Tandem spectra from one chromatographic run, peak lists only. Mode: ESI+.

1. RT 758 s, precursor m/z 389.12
# MZ | Abundance
105.0337 | 100
91.0546 | 76
223.0752 | 41
163.0209 | 38
167.0852 | 38
195.0800 | 38
119.0492 | 36
149.0231 | 34
269.0623 | 29
223.0567 | 22

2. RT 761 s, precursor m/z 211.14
# MZ | Abundance
168.0764 | 100
150.0659 | 15
211.1438 | 14
169.0801 | 9
86.0969 | 5

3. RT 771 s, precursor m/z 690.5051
# MZ | Abundance
95.0859 | 100
81.0704 | 95
83.0860 | 82
71.0862 | 76
69.0705 | 71
57.0706 | 70
109.1014 | 53
97.1015 | 51
85.1016 | 51
67.0549 | 50

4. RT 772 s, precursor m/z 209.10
# MZ | Abundance
168.0765 | 100
209.0991 | 36
150.0659 | 21
84.9602 | 10
159.1166 | 9
87.0445 | 6
117.0700 | 5
125.9863 | 3
143.9964 | 3
105.0701 | 3

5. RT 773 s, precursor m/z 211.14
# MZ | Abundance
168.0765 | 100
150.0660 | 18
209.0991 | 14
211.1438 | 11
169.0805 | 8
86.0970 | 5
159.1164 | 3
70.0658 | 2
117.0700 | 2
170.0963 | 2

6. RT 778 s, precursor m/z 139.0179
# MZ | Abundance
98.9845 | 100
56.9655 | 10
116.9949 | 4
81.0704 | 4
137.1065 | 3
74.0970 | 3
100.0761 | 3
95.0859 | 3
137.0454 | 3
98.0717 | 3

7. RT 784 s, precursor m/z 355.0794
# MZ | Abundance
242.9540 | 100
198.9644 | 60
355.0789 | 15
62.9824 | 12
230.1402 | 8
243.9573 | 5
124.0868 | 5
132.9871 | 4
116.9923 | 4
231.1234 | 4

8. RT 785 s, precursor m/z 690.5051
# MZ | Abundance
95.0859 | 100
81.0704 | 83
71.0862 | 71
83.0861 | 69
57.0706 | 66
69.0705 | 59
85.1017 | 50
109.1014 | 50
97.1016 | 48
67.0549 | 44

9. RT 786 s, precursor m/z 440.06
# MZ | Abundance
377.0605 | 100
98.9845 | 66
355.0786 | 52
127.0154 | 41
242.9539 | 40
220.9461 | 38
148.9252 | 27
264.9356 | 22
378.0637 | 16
198.9644 | 11

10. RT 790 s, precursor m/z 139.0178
# MZ | Abundance
98.9845 | 100
56.9655 | 10
81.0703 | 6
116.9948 | 4
74.0970 | 4
137.1067 | 4
93.0702 | 4
83.0496 | 3
95.0859 | 3
98.0717 | 3

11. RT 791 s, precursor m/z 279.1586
# MZ | Abundance
149.0231 | 100
107.9670 | 11
150.0264 | 10
57.0706 | 6

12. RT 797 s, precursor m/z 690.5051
# MZ | Abundance
95.0859 | 100
81.0704 | 86
71.0862 | 72
57.0706 | 66
83.0860 | 66
69.0705 | 56
85.1016 | 51
67.0548 | 49
109.1013 | 48
97.1015 | 44

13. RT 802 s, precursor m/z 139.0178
# MZ | Abundance
98.9845 | 100
56.9655 | 7
116.9949 | 4
81.0704 | 4
137.1069 | 4
93.0703 | 4
95.0859 | 4
98.0716 | 4
74.0970 | 3
100.0760 | 3

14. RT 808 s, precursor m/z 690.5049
# MZ | Abundance
95.0859 | 100
81.0704 | 89
71.0862 | 77
83.0860 | 70
57.0706 | 66
69.0705 | 61
109.1014 | 59
85.1017 | 51
97.1015 | 49
67.0549 | 49

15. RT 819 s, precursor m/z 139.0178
# MZ | Abundance
98.9845 | 100
56.9656 | 6
81.0704 | 5
116.9949 | 4
137.1069 | 4
98.0717 | 4
74.0970 | 3
100.0761 | 3
95.0859 | 3
83.0497 | 3

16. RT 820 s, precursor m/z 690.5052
# MZ | Abundance
95.0859 | 100
81.0704 | 78
71.0862 | 69
57.0706 | 66
83.0861 | 65
69.0705 | 55
109.1014 | 51
97.1016 | 46
67.0549 | 45
85.1017 | 44

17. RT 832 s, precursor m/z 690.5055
# MZ | Abundance
95.0859 | 100
81.0703 | 88
71.0862 | 72
57.0706 | 71
83.0860 | 66
69.0705 | 64
109.1014 | 55
97.1015 | 52
85.1016 | 49
67.0549 | 46

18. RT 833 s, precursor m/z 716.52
# MZ | Abundance
577.5177 | 100
575.5022 | 22
265.2517 | 13
576.5060 | 11
239.2363 | 8
308.2939 | 7
339.2885 | 5
149.1321 | 5
247.2412 | 5
313.2723 | 4

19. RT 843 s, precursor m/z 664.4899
# MZ | Abundance
95.0859 | 100
71.0862 | 98
57.0706 | 93
85.1016 | 64
81.0703 | 62
109.1014 | 53
83.0860 | 33
69.0705 | 32
67.0548 | 29
97.1016 | 28

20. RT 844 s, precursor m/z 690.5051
# MZ | Abundance
95.0859 | 100
81.0703 | 79
71.0862 | 66
57.0706 | 66
83.0860 | 63
69.0705 | 58
109.1013 | 49
67.0548 | 46
97.1015 | 45
85.1016 | 44

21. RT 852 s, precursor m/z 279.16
# MZ | Abundance
149.0231 | 100
150.0264 | 10
107.9670 | 8
167.0339 | 2

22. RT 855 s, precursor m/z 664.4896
# MZ | Abundance
95.0859 | 100
71.0861 | 97
57.0706 | 89
85.1016 | 65
81.0703 | 61
109.1013 | 55
69.0705 | 40
83.0859 | 32
97.1015 | 28
123.1168 | 27

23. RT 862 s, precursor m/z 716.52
# MZ | Abundance
577.5180 | 100
575.5028 | 25
265.2520 | 15
576.5060 | 12
239.2364 | 9
308.2939 | 7
149.1322 | 5
339.2885 | 5
247.2416 | 5
313.2728 | 4

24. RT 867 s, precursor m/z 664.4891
# MZ | Abundance
71.0862 | 100
95.0859 | 99
57.0706 | 88
81.0704 | 62
85.1016 | 61
109.1014 | 55
69.0705 | 39
83.0860 | 35
67.0549 | 29
97.1016 | 29

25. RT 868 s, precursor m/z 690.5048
# MZ | Abundance
95.0859 | 100
81.0704 | 82
57.0706 | 71
83.0860 | 70
71.0862 | 69
69.0705 | 57
109.1014 | 49
97.1015 | 45
85.1016 | 45
67.0549 | 43

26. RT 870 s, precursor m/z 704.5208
# MZ | Abundance
95.0859 | 100
81.0703 | 72
83.0859 | 59
184.0730 | 56
57.0706 | 55
71.0861 | 54
69.0705 | 52
109.1013 | 51
67.0548 | 46
97.1015 | 40

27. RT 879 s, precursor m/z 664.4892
# MZ | Abundance
95.0859 | 100
71.0862 | 97
57.0706 | 96
85.1016 | 66
81.0704 | 62
109.1014 | 48
83.0860 | 41
69.0705 | 34
97.1015 | 31
67.0549 | 28

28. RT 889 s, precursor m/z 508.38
# MZ | Abundance
184.0728 | 100
124.9997 | 22
492.3794 | 3
508.3738 | 2

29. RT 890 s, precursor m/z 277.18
# MZ | Abundance
235.1687 | 100
277.1791 | 90
149.0231 | 54
236.1720 | 18
107.9670 | 12
179.1065 | 3

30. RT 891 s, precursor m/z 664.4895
# MZ | Abundance
95.0859 | 100
71.0862 | 95
57.0706 | 90
85.1016 | 65
81.0704 | 56
109.1014 | 55
83.0860 | 42
69.0705 | 39
67.0549 | 32
97.1016 | 28

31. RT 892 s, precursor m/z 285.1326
# MZ | Abundance
107.0494 | 100
71.0498 | 22
267.1221 | 17
83.0497 | 15
101.0601 | 13
108.0527 | 8
119.0704 | 5
113.0599 | 5
159.0803 | 5
89.0602 | 4

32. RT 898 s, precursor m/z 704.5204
# MZ | Abundance
95.0859 | 100
81.0704 | 79
83.0860 | 66
71.0861 | 60
184.0730 | 59
57.0706 | 58
109.1013 | 57
69.0705 | 55
67.0549 | 46
97.1015 | 41

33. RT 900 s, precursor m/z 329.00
# MZ | Abundance
98.9845 | 100
165.1132 | 11
124.0869 | 10
116.9948 | 5
207.1237 | 4
174.9917 | 3
327.3807 | 2

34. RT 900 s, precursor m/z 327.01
# MZ | Abundance
98.9845 | 100
174.9918 | 11
116.9948 | 4
95.0859 | 2
89.0602 | 2
81.0703 | 2

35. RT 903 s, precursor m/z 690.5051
# MZ | Abundance
95.0859 | 100
81.0704 | 84
71.0862 | 74
83.0860 | 72
57.0706 | 71
69.0705 | 58
109.1014 | 58
85.1016 | 50
67.0549 | 49
97.1015 | 45

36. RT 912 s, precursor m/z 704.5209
# MZ | Abundance
95.0859 | 100
81.0704 | 72
83.0860 | 62
71.0862 | 55
69.0705 | 55
184.0730 | 54
57.0706 | 53
67.0548 | 47
109.1013 | 47
97.1015 | 39

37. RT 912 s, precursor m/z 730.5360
# MZ | Abundance
184.0731 | 100
95.0859 | 65
81.0704 | 52
69.0705 | 48
83.0860 | 47
67.0549 | 34
97.1015 | 32
109.1013 | 31
121.1012 | 28
135.1167 | 27

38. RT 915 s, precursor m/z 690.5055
# MZ | Abundance
95.0859 | 100
81.0704 | 86
57.0706 | 73
83.0860 | 66
71.0862 | 65
69.0705 | 60
109.1014 | 50
85.1016 | 48
67.0549 | 47
97.1015 | 44

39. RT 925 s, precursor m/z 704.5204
# MZ | Abundance
95.0859 | 100
81.0704 | 74
71.0862 | 61
83.0860 | 61
69.0705 | 56
184.0731 | 56
57.0706 | 56
109.1014 | 48
67.0549 | 42
97.1015 | 40

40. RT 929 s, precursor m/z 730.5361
# MZ | Abundance
184.0729 | 100
95.0858 | 76
69.0705 | 56
81.0703 | 53
83.0860 | 48
97.1014 | 36
109.1013 | 36
67.0548 | 35
121.1012 | 28
135.1165 | 27

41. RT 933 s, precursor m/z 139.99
# MZ | Abundance
100.0759 | 100
98.9845 | 58
138.1021 | 11
98.0716 | 5
95.0859 | 5
116.9720 | 4
122.0712 | 3
74.0970 | 3
116.9947 | 3
99.0920 | 3

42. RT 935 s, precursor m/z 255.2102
# MZ | Abundance
255.2101 | 100
147.1167 | 48
159.1167 | 47
173.1323 | 44
145.1011 | 23
95.0860 | 18
133.1011 | 17
161.1324 | 17
81.0704 | 16
109.1014 | 14

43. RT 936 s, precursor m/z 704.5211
# MZ | Abundance
95.0860 | 100
81.0704 | 71
83.0860 | 61
57.0707 | 56
69.0705 | 55
184.0732 | 52
71.0862 | 52
109.1014 | 51
67.0549 | 41
97.1016 | 41

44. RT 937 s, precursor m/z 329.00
# MZ | Abundance
98.9845 | 100
124.0870 | 11
165.1132 | 11
207.1238 | 4
116.9949 | 4
327.3807 | 4
81.0704 | 3
95.0859 | 2
174.9921 | 2
166.0971 | 2

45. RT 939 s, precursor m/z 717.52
# MZ | Abundance
577.5179 | 100
578.5212 | 14
265.2518 | 12
239.2364 | 9
308.2941 | 8
575.5026 | 6
313.2728 | 5
339.2884 | 4
149.1324 | 4
247.2415 | 4

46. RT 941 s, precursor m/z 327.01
# MZ | Abundance
98.9845 | 100
174.9918 | 11
284.2939 | 4
116.9948 | 4
95.0859 | 3
81.0703 | 2
109.1014 | 2
89.0601 | 2

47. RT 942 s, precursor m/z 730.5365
# MZ | Abundance
184.0730 | 100
95.0859 | 67
81.0703 | 54
69.0705 | 51
83.0860 | 44
97.1015 | 34
67.0549 | 33
109.1014 | 32
121.1012 | 26
135.1167 | 24

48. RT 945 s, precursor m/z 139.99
# MZ | Abundance
100.0759 | 100
98.9845 | 51
138.1021 | 12
98.0716 | 5
95.0859 | 4
116.9719 | 4
122.0710 | 3
99.0919 | 3
74.0971 | 3
83.0496 | 3

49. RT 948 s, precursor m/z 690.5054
# MZ | Abundance
95.0859 | 100
81.0704 | 76
71.0862 | 70
57.0706 | 64
83.0860 | 61
69.0705 | 52
109.1014 | 48
97.1016 | 46
67.0548 | 44
85.1016 | 43

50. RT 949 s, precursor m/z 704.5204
# MZ | Abundance
95.0859 | 100
81.0703 | 73
83.0860 | 61
69.0705 | 58
184.0730 | 58
57.0706 | 54
71.0862 | 53
109.1013 | 49
67.0548 | 47
85.1016 | 40

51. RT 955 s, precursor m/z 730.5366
# MZ | Abundance
184.0730 | 100
95.0859 | 63
81.0704 | 51
83.0860 | 43
69.0705 | 43
97.1015 | 32
67.0548 | 31
109.1014 | 29
121.1012 | 27
135.1167 | 24

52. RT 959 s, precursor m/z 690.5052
# MZ | Abundance
95.0859 | 100
81.0704 | 86
71.0862 | 72
83.0860 | 69
57.0706 | 67
69.0705 | 56
85.1016 | 51
67.0549 | 49
97.1015 | 46
109.1014 | 46

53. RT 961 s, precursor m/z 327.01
# MZ | Abundance
98.9845 | 100
174.9919 | 12
116.9949 | 4
95.0858 | 2
81.0703 | 2
284.2938 | 2
89.0601 | 2
109.1013 | 2

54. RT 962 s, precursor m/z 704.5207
# MZ | Abundance
95.0859 | 100
81.0704 | 73
69.0705 | 59
83.0860 | 59
184.0730 | 57
71.0862 | 56
57.0706 | 54
67.0549 | 46
109.1014 | 46
97.1016 | 36

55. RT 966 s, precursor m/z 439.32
# MZ | Abundance
98.9845 | 100
127.0155 | 65
165.1272 | 19
401.3406 | 17
419.3515 | 17
383.3073 | 16
421.3593 | 15
420.3539 | 11
95.0859 | 11
402.3437 | 10

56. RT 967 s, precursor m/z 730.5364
# MZ | Abundance
184.0730 | 100
95.0859 | 65
81.0704 | 52
69.0705 | 48
83.0860 | 42
97.1015 | 35
109.1014 | 35
67.0549 | 33
121.1012 | 27
135.1167 | 24

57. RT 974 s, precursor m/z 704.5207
# MZ | Abundance
95.0859 | 100
81.0704 | 77
83.0860 | 65
184.0730 | 60
71.0862 | 59
57.0706 | 58
69.0705 | 57
109.1014 | 48
67.0549 | 44
85.1016 | 40

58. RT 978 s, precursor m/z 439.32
# MZ | Abundance
98.9845 | 100
127.0154 | 61
165.1271 | 21
419.3511 | 17
401.3404 | 16
421.3588 | 14
383.3071 | 14
420.3542 | 12
402.3438 | 12
95.0859 | 12

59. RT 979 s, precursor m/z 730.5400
# MZ | Abundance
589.5181 | 100
184.0730 | 100
590.5215 | 46
591.5327 | 23
536.5031 | 21
265.2519 | 15
294.2781 | 8
537.5074 | 8
310.3098 | 7
325.2727 | 7

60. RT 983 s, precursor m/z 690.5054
# MZ | Abundance
95.0859 | 100
81.0704 | 82
83.0860 | 71
57.0706 | 69
71.0862 | 67
69.0705 | 60
85.1016 | 50
67.0549 | 48
109.1013 | 48
97.1015 | 47

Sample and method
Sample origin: Nostoc punctiforme
Instrument: Q Exactive
Preparation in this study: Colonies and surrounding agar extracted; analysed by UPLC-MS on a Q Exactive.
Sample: strain: ATCC 29133 (PCC 73102); extract: colony and surrounding agar; genotype: pks2 knockout; medium: BG110 agar (no nitrogen)
Data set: Nostoc punctiforme ATCC 29133
